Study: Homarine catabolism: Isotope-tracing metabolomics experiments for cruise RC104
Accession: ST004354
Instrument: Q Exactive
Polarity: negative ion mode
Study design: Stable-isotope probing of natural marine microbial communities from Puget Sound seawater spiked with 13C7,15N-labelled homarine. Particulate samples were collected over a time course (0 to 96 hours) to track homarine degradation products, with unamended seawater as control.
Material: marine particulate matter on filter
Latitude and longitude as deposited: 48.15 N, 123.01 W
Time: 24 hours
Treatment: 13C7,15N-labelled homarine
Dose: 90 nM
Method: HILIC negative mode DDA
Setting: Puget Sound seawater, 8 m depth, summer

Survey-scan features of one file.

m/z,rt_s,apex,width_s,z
112.0028,1480,3.5e5,11,-
468.8553,1480,2.3e5,34,-
359.8915,1480,2.1e5,28,-
716.7885,1480,1.8e5,16,-
632.8064,1480,1.8e5,14,-
80.0004,1480,1.7e5,11,-
789.4041,1480,1.4e5,29,-
168.9722,1480,1.4e5,26,-
171.0403,1480,1.3e5,19,-
322.3935,1480,1.2e5,24,-
771.7433,1481,4.7e5,23,-
243.9188,1481,3.8e5,37,-
732.0920,1481,2.0e5,15,-
633.7951,1481,1.4e5,13,-
527.3300,1481,1.4e5,12,-
440.8605,1481,6.5e6,40,-
348.3875,1481,8.9e5,32,-
296.9193,1481,4.2e5,39,-
61.1150,1481,3.9e5,15,-
165.9725,1481,3.6e5,30,-
495.8413,1481,2.4e5,18,-
705.7980,1481,1.4e5,11,-
655.2898,1481,1.4e5,13,2
599.8331,1481,1.3e5,13,-
257.9220,1481,1.3e5,21,-
162.4233,1481,1.2e5,13,-
367.8820,1482,8.4e6,34,-
506.8320,1482,5.1e6,38,-
314.9000,1482,1.6e6,34,-
401.8708,1482,1.1e6,39,1
295.9069,1482,6.7e5,45,-
277.9247,1482,4.8e5,40,-
537.8322,1482,2.7e5,19,-
760.7521,1482,1.8e5,23,-
211.9525,1482,1.8e5,19,-
580.3122,1482,1.4e5,27,-
559.8143,1483,1.2e6,29,1
356.9041,1483,1.0e6,43,-
579.8106,1483,8.5e5,27,1
283.9115,1483,3.4e5,33,-
145.9778,1483,2.4e5,35,-
187.9547,1483,2.4e5,43,-
253.9270,1483,2.1e5,32,-
381.8798,1483,1.4e5,15,-
813.7340,1483,1.2e5,14,-
268.9245,1484,9.3e6,44,1
202.9521,1484,1.6e6,45,-
802.7433,1484,2.6e5,12,-
754.0830,1484,2.2e5,5,-
217.9392,1484,1.9e5,13,-
390.3786,1484,1.4e5,4,-
269.9585,1484,1.2e5,34,-
362.8913,1485,3.3e5,30,-
560.3156,1485,2.3e5,26,-
81.9898,1485,2.0e5,31,-
610.8240,1485,1.9e5,11,-
176.0570,1485,1.4e5,44,-
161.9752,1485,1.2e5,31,-
123.0189,1486,7.0e5,22,-
190.0616,1486,1.6e5,23,-
508.8364,1486,1.6e5,38,-
348.8936,1486,1.3e5,31,-
61.0007,1486,5.3e5,9,-
155.9643,1486,3.3e5,22,-
344.8774,1486,2.8e5,15,-
205.9416,1486,2.0e5,20,-
515.8504,1486,2.0e5,29,-
227.9475,1486,1.5e5,36,-
652.8149,1487,1.5e5,19,-
61.0163,1489,1.5e5,4,-
61.0005,1492,4.9e5,12,-
